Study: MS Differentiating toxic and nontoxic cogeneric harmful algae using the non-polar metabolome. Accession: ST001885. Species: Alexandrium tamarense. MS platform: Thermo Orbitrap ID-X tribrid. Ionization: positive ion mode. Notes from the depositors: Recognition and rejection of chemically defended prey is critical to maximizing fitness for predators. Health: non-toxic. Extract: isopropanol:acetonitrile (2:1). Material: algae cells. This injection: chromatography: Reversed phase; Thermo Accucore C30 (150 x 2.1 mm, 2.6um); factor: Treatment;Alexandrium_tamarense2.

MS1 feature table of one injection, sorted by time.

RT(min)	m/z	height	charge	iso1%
1.74	512.416	1.3e6	1	29
1.74	277.180	1.2e6	-	-
1.75	468.389	5.4e6	1	27
1.75	445.314	4.4e6	1	22
1.75	354.264	3.0e6	1	18
1.75	423.332	2.0e6	1	21
1.75	337.237	2.0e6	-	-
1.75	323.258	9.0e5	-	-
1.75	466.410	8.7e5	-	-
1.76	422.384	2.2e6	1	20
1.76	556.421	1.7e6	-	-
1.76	554.405	7.9e5	-	-
1.76	658.453	7.5e5	-	-
1.76	665.388	7.4e5	-	-
1.76	308.280	5.0e6	1	16
1.76	520.384	1.3e6	-	-
1.77	313.235	1.6e6	-	-
1.78	486.415	2.2e6	1	31
1.78	542.405	1.7e6	-	-
1.78	444.368	1.3e6	-	-
1.78	626.463	1.1e6	-	-
1.78	612.447	9.7e5	-	-
1.78	568.421	8.8e5	-	-
1.78	529.393	7.4e5	-	-
1.79	664.385	1.3e6	-	-
1.80	386.326	3.4e6	1	24
1.80	476.358	1.7e6	1	23
1.80	341.269	1.6e6	1	20
1.80	321.279	1.4e6	1	30
1.80	305.248	1.1e6	-	-
1.81	426.394	5.2e6	1	26
1.81	440.410	3.1e6	1	29
1.81	383.316	1.6e6	1	25
1.82	790.552	1.6e6	1	36
1.83	746.526	3.4e6	1	41
1.83	544.363	1.5e6	1	31
1.84	351.289	9.2e5	-	-
1.84	269.248	8.5e5	-	-
1.84	612.411	8.0e5	1	34
1.84	291.232	7.5e5	-	-
